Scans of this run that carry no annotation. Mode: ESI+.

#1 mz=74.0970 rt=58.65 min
mz 74.097 intens 100; mz 57.070 intens 1; mz 57.045 intens 4; mz 57.034 intens 17; mz 56.050 intens 43.

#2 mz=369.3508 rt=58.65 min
mz 369.349 intens 100; mz 301.210 intens 20; mz 175.148 intens 17; mz 161.132 intens 34; mz 149.132 intens 17; mz 147.117 intens 69; mz 135.117 intens 30; mz 133.101 intens 15; mz 121.101 intens 21; mz 119.086 intens 10; mz 109.101 intens 34; mz 107.086 intens 27; mz 105.070 intens 25; mz 95.086 intens 47; mz 93.070 intens 21; mz 91.054 intens 18; mz 83.086 intens 17; mz 81.070 intens 52; mz 79.055 intens 16; mz 69.070 intens 28; mz 67.055 intens 23; mz 64.978 intens 16.

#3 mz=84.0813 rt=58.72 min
mz 84.081 intens 100; mz 82.065 intens 1; mz 67.055 intens 2; mz 57.053 intens 1; mz 56.050 intens 25; mz 55.055 intens 2.

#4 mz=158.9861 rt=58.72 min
mz 158.986 intens 13; mz 157.028 intens 3; mz 139.017 intens 10; mz 138.062 intens 2; mz 136.008 intens 11; mz 135.970 intens 11; mz 134.012 intens 13; mz 118.967 intens 4; mz 117.997 intens 11; mz 117.960 intens 100; mz 116.002 intens 39; mz 115.047 intens 17; mz 106.041 intens 6; mz 97.992 intens 57; mz 94.944 intens 14; mz 90.977 intens 44; mz 76.933 intens 55; mz 76.928 intens 10; mz 72.081 intens 6; mz 70.036 intens 7; mz 58.961 intens 43; mz 56.965 intens 12.

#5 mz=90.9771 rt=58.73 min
mz 81.905 intens 11; mz 73.085 intens 100.

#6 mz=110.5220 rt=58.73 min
mz 99.014 intens 2; mz 97.010 intens 20; mz 88.005 intens 100; mz 87.004 intens 48; mz 83.061 intens 3; mz 79.018 intens 6; mz 78.999 intens 14; mz 77.999 intens 25; mz 72.938 intens 3; mz 70.066 intens 2; mz 69.045 intens 6; mz 60.045 intens 4; mz 56.965 intens 7.

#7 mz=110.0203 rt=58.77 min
mz 110.020 intens 5; mz 96.010 intens 5; mz 90.948 intens 5; mz 87.004 intens 100; mz 77.999 intens 52; mz 72.937 intens 3; mz 69.045 intens 8; mz 68.994 intens 2; mz 68.050 intens 3.

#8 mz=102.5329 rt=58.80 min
mz 88.024 intens 3; mz 79.018 intens 26; mz 74.097 intens 3; mz 70.013 intens 33; mz 61.008 intens 7; mz 60.081 intens 2; mz 59.061 intens 10; mz 56.965 intens 100.

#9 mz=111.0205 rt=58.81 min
mz 111.020 intens 3; mz 97.010 intens 22; mz 88.005 intens 100; mz 83.061 intens 3; mz 79.018 intens 5; mz 78.999 intens 16; mz 60.045 intens 5; mz 56.965 intens 8.

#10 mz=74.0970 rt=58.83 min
mz 74.097 intens 100; mz 70.066 intens 1; mz 57.070 intens 1; mz 57.045 intens 4; mz 57.034 intens 18; mz 56.050 intens 43.

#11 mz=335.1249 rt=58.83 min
mz 335.124 intens 100; mz 266.899 intens 12; mz 226.075 intens 5; mz 216.923 intens 8; mz 131.104 intens 4; mz 94.913 intens 5; mz 76.003 intens 4; mz 67.994 intens 5; mz 64.978 intens 31; mz 62.982 intens 8; mz 56.965 intens 5; mz 53.067 intens 4.

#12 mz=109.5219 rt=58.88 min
mz 96.010 intens 5; mz 90.948 intens 3; mz 87.004 intens 100; mz 86.007 intens 3; mz 82.066 intens 2; mz 77.999 intens 51; mz 72.938 intens 4; mz 69.045 intens 8; mz 68.994 intens 2.

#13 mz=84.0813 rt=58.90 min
mz 84.081 intens 100; mz 82.066 intens 1; mz 67.055 intens 2; mz 57.071 intens 1; mz 57.054 intens 1; mz 56.050 intens 22; mz 55.055 intens 2.

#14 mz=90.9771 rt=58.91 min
mz 73.084 intens 100; mz 65.039 intens 16.

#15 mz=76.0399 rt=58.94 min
mz 76.040 intens 97; mz 59.037 intens 94; mz 58.066 intens 100; mz 58.029 intens 15.

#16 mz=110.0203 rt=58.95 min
mz 110.020 intens 4; mz 96.009 intens 3; mz 90.948 intens 2; mz 87.004 intens 100; mz 82.065 intens 2; mz 77.999 intens 57; mz 72.938 intens 5; mz 69.045 intens 9.

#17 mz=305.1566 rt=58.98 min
mz 305.156 intens 100; mz 236.923 intens 3; mz 220.164 intens 1; mz 183.972 intens 1; mz 168.935 intens 6; mz 164.920 intens 2; mz 114.063 intens 3; mz 113.060 intens 7; mz 64.978 intens 15; mz 56.965 intens 3.

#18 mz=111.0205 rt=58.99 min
mz 111.020 intens 3; mz 97.010 intens 23; mz 88.005 intens 100; mz 83.061 intens 4; mz 79.018 intens 4; mz 78.999 intens 14; mz 70.065 intens 2; mz 60.045 intens 4; mz 56.965 intens 7.

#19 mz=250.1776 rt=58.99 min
mz 250.180 intens 100; mz 245.106 intens 5; mz 232.081 intens 35; mz 227.095 intens 18; mz 227.059 intens 6; mz 177.200 intens 5; mz 164.920 intens 8; mz 148.061 intens 9; mz 140.001 intens 6; mz 136.062 intens 34; mz 134.032 intens 61; mz 108.142 intens 4; mz 73.038 intens 4; mz 64.978 intens 10; mz 56.965 intens 29.

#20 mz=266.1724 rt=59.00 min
mz 266.172 intens 100; mz 243.090 intens 5; mz 243.053 intens 4; mz 145.090 intens 2; mz 134.033 intens 2; mz 84.098 intens 2; mz 56.965 intens 10.

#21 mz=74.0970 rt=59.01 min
mz 74.097 intens 100; mz 70.065 intens 1; mz 57.070 intens 1; mz 57.045 intens 4; mz 57.034 intens 16; mz 56.050 intens 42.

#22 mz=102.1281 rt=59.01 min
mz 102.128 intens 13; mz 88.023 intens 7; mz 79.018 intens 44; mz 70.013 intens 41; mz 61.008 intens 8; mz 56.965 intens 100.

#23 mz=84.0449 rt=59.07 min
mz 84.045 intens 100; mz 82.066 intens 2; mz 67.055 intens 6; mz 57.053 intens 4; mz 56.050 intens 66; mz 55.055 intens 6.

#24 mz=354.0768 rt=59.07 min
mz 354.076 intens 100; mz 336.066 intens 20; mz 244.079 intens 43; mz 226.068 intens 12; mz 216.024 intens 12; mz 206.040 intens 3; mz 172.034 intens 7; mz 146.018 intens 15; mz 144.039 intens 3; mz 132.987 intens 97; mz 104.993 intens 21; mz 104.008 intens 8; mz 72.081 intens 3; mz 64.978 intens 3; mz 62.982 intens 15; mz 56.965 intens 3.

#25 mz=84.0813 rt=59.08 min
mz 84.081 intens 100; mz 82.066 intens 1; mz 67.055 intens 2; mz 57.054 intens 1; mz 56.050 intens 24; mz 55.055 intens 2.

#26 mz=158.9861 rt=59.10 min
mz 158.986 intens 13; mz 157.028 intens 4; mz 139.017 intens 9; mz 136.008 intens 12; mz 135.970 intens 12; mz 134.012 intens 14; mz 118.967 intens 4; mz 117.998 intens 11; mz 117.960 intens 100; mz 116.002 intens 40; mz 115.047 intens 13; mz 106.042 intens 6; mz 97.992 intens 59; mz 94.944 intens 14; mz 90.977 intens 47; mz 76.933 intens 56; mz 76.928 intens 9; mz 72.081 intens 5; mz 69.882 intens 5; mz 64.978 intens 4; mz 58.961 intens 48; mz 56.965 intens 14.

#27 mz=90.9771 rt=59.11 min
mz 73.085 intens 100; mz 65.039 intens 35.

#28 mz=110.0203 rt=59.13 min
mz 110.020 intens 5; mz 99.014 intens 2; mz 96.010 intens 5; mz 90.948 intens 3; mz 87.004 intens 100; mz 77.999 intens 57; mz 72.938 intens 3; mz 69.045 intens 6; mz 68.994 intens 2.

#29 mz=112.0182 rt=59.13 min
mz 112.018 intens 5; mz 101.011 intens 2; mz 100.012 intens 2; mz 98.007 intens 23; mz 95.061 intens 2; mz 95.024 intens 22; mz 94.040 intens 3; mz 89.002 intens 100; mz 88.005 intens 6; mz 84.081 intens 3; mz 79.997 intens 13; mz 70.065 intens 4; mz 69.045 intens 8; mz 68.008 intens 2; mz 56.965 intens 2.

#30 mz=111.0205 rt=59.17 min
mz 111.020 intens 4; mz 97.010 intens 21; mz 88.005 intens 100; mz 79.018 intens 6; mz 78.999 intens 14; mz 70.066 intens 3; mz 69.905 intens 4; mz 60.045 intens 6; mz 56.965 intens 8.

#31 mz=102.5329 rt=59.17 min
mz 88.023 intens 9; mz 79.018 intens 35; mz 70.013 intens 39; mz 61.008 intens 3; mz 59.061 intens 4; mz 58.066 intens 3; mz 56.965 intens 100.

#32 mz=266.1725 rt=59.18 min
mz 266.171 intens 100; mz 260.843 intens 3; mz 243.089 intens 4; mz 243.053 intens 4; mz 225.043 intens 4; mz 134.032 intens 4; mz 116.859 intens 2; mz 84.960 intens 3; mz 64.978 intens 3; mz 56.965 intens 12.

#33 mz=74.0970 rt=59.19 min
mz 74.097 intens 100; mz 70.066 intens 1; mz 57.070 intens 1; mz 57.045 intens 4; mz 57.034 intens 17; mz 56.050 intens 42.

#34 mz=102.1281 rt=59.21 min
mz 102.128 intens 13; mz 88.024 intens 8; mz 79.018 intens 51; mz 74.097 intens 3; mz 70.013 intens 36; mz 61.008 intens 7; mz 56.965 intens 100.

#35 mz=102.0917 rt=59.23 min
mz 102.092 intens 8; mz 88.023 intens 8; mz 79.018 intens 42; mz 70.013 intens 43; mz 61.008 intens 6; mz 56.965 intens 100.

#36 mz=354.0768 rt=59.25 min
mz 354.076 intens 100; mz 336.065 intens 24; mz 244.079 intens 34; mz 231.144 intens 2; mz 226.068 intens 10; mz 216.024 intens 13; mz 206.040 intens 2; mz 172.034 intens 3; mz 146.019 intens 8; mz 144.039 intens 3; mz 132.987 intens 81; mz 104.992 intens 22; mz 104.009 intens 8; mz 84.960 intens 2; mz 72.081 intens 2; mz 70.945 intens 3; mz 64.978 intens 3; mz 62.982 intens 16; mz 56.966 intens 2.

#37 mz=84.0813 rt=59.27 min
mz 84.081 intens 100; mz 82.065 intens 1; mz 69.058 intens 1; mz 67.055 intens 2; mz 57.053 intens 2; mz 56.050 intens 23; mz 55.055 intens 1.

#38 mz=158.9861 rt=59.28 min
mz 158.986 intens 12; mz 157.028 intens 4; mz 139.018 intens 11; mz 136.008 intens 15; mz 135.970 intens 14; mz 134.012 intens 14; mz 118.967 intens 5; mz 117.997 intens 12; mz 117.960 intens 100; mz 116.002 intens 43; mz 115.047 intens 13; mz 106.042 intens 5; mz 97.992 intens 54; mz 94.944 intens 12; mz 90.977 intens 36; mz 76.933 intens 53; mz 76.928 intens 10; mz 72.081 intens 4; mz 64.978 intens 5; mz 58.961 intens 41; mz 56.965 intens 13.

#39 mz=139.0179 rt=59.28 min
mz 121.076 intens 6; mz 121.040 intens 13; mz 116.002 intens 4; mz 97.991 intens 16; mz 90.055 intens 3; mz 70.066 intens 3; mz 56.965 intens 100.

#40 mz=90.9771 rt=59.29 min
mz 73.085 intens 100; mz 70.084 intens 18; mz 70.080 intens 71; mz 65.039 intens 22; mz 56.965 intens 10.

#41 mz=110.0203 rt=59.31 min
mz 110.020 intens 6; mz 96.009 intens 3; mz 90.948 intens 2; mz 87.004 intens 100; mz 77.999 intens 50; mz 72.938 intens 4; mz 69.045 intens 8; mz 68.050 intens 2.

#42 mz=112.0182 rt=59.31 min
mz 112.018 intens 7; mz 101.012 intens 3; mz 100.014 intens 3; mz 98.008 intens 26; mz 95.061 intens 3; mz 95.024 intens 23; mz 89.002 intens 100; mz 88.005 intens 6; mz 84.081 intens 4; mz 79.997 intens 12; mz 70.066 intens 5; mz 69.045 intens 9; mz 68.008 intens 2; mz 56.965 intens 3.

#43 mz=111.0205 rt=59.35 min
mz 111.020 intens 3; mz 97.010 intens 19; mz 88.005 intens 100; mz 79.018 intens 4; mz 78.999 intens 16; mz 60.045 intens 5; mz 56.965 intens 7.

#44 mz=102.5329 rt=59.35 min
mz 88.023 intens 4; mz 79.018 intens 37; mz 74.097 intens 4; mz 70.013 intens 33; mz 61.008 intens 2; mz 60.081 intens 3; mz 59.061 intens 12; mz 58.066 intens 2; mz 56.965 intens 100.

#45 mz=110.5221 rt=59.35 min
mz 97.010 intens 20; mz 96.010 intens 2; mz 90.948 intens 3; mz 88.005 intens 100; mz 87.004 intens 44; mz 83.061 intens 3; mz 79.018 intens 5; mz 78.999 intens 12; mz 77.999 intens 25; mz 72.938 intens 3; mz 69.045 intens 7; mz 60.045 intens 4; mz 56.965 intens 6.

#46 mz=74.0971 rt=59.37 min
mz 74.097 intens 100; mz 70.066 intens 1; mz 57.071 intens 1; mz 57.045 intens 3; mz 57.034 intens 16; mz 56.050 intens 42.

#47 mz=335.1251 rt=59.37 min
mz 335.125 intens 100; mz 271.159 intens 4; mz 266.898 intens 6; mz 216.923 intens 6; mz 91.054 intens 4; mz 64.978 intens 7; mz 64.069 intens 3; mz 62.982 intens 5; mz 56.965 intens 6.

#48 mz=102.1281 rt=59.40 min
mz 102.128 intens 12; mz 88.023 intens 7; mz 79.018 intens 51; mz 70.013 intens 43; mz 61.008 intens 7; mz 56.965 intens 100.

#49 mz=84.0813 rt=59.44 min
mz 84.081 intens 100; mz 82.066 intens 1; mz 67.055 intens 2; mz 57.054 intens 1; mz 56.050 intens 24; mz 55.055 intens 2.

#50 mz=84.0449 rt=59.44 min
mz 84.045 intens 100; mz 82.066 intens 2; mz 69.058 intens 2; mz 67.055 intens 6; mz 57.053 intens 4; mz 56.050 intens 73; mz 55.055 intens 6.

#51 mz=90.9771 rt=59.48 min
mz 80.919 intens 16; mz 73.085 intens 100; mz 65.039 intens 13.

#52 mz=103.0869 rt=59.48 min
mz 91.028 intens 4; mz 88.023 intens 5; mz 86.060 intens 5; mz 80.035 intens 2; mz 80.016 intens 13; mz 79.018 intens 18; mz 75.100 intens 2; mz 71.011 intens 2; mz 70.013 intens 14; mz 68.012 intens 8; mz 60.045 intens 4; mz 59.061 intens 100; mz 58.961 intens 14; mz 58.066 intens 4; mz 56.965 intens 85.

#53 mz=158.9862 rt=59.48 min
mz 158.986 intens 13; mz 139.018 intens 10; mz 136.008 intens 16; mz 135.970 intens 11; mz 134.012 intens 16; mz 124.052 intens 4; mz 118.968 intens 4; mz 117.998 intens 10; mz 117.960 intens 100; mz 116.049 intens 4; mz 116.002 intens 42; mz 115.047 intens 12; mz 106.041 intens 6; mz 97.992 intens 57; mz 94.944 intens 13; mz 90.977 intens 38; mz 76.933 intens 59; mz 76.928 intens 10; mz 72.081 intens 2; mz 64.978 intens 4; mz 58.961 intens 39; mz 56.965 intens 15.

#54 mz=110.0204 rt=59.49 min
mz 110.020 intens 5; mz 96.010 intens 4; mz 90.948 intens 3; mz 87.004 intens 100; mz 77.999 intens 53; mz 72.938 intens 5; mz 69.045 intens 9.

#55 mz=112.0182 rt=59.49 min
mz 112.018 intens 6; mz 100.014 intens 2; mz 98.008 intens 20; mz 97.010 intens 2; mz 95.061 intens 3; mz 95.024 intens 23; mz 94.040 intens 4; mz 89.002 intens 100; mz 88.005 intens 5; mz 84.081 intens 2; mz 79.997 intens 11; mz 70.066 intens 5; mz 69.045 intens 8; mz 56.965 intens 2.

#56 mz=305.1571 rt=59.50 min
mz 305.157 intens 100; mz 241.110 intens 2; mz 236.924 intens 6; mz 186.062 intens 1; mz 168.936 intens 11; mz 114.063 intens 6; mz 113.060 intens 9; mz 108.033 intens 1; mz 66.048 intens 1; mz 64.978 intens 15; mz 56.965 intens 3.

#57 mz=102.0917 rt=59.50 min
mz 102.091 intens 5; mz 88.023 intens 8; mz 79.018 intens 38; mz 70.013 intens 39; mz 61.008 intens 8; mz 56.965 intens 100.

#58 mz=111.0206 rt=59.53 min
mz 111.020 intens 5; mz 97.010 intens 20; mz 88.005 intens 100; mz 83.061 intens 3; mz 79.018 intens 3; mz 78.999 intens 17; mz 60.045 intens 4; mz 56.965 intens 8.

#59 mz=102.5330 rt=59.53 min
mz 88.023 intens 5; mz 79.018 intens 32; mz 74.097 intens 2; mz 72.081 intens 3; mz 70.013 intens 34; mz 61.008 intens 3; mz 59.061 intens 4; mz 56.965 intens 100.

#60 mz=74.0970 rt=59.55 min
mz 74.097 intens 100; mz 57.071 intens 1; mz 57.045 intens 4; mz 57.034 intens 17; mz 56.050 intens 42.

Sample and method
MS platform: Q Exactive Plus
Study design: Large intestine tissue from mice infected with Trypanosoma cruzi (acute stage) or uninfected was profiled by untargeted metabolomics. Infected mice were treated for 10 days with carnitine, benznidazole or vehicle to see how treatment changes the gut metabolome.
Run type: blank
Method: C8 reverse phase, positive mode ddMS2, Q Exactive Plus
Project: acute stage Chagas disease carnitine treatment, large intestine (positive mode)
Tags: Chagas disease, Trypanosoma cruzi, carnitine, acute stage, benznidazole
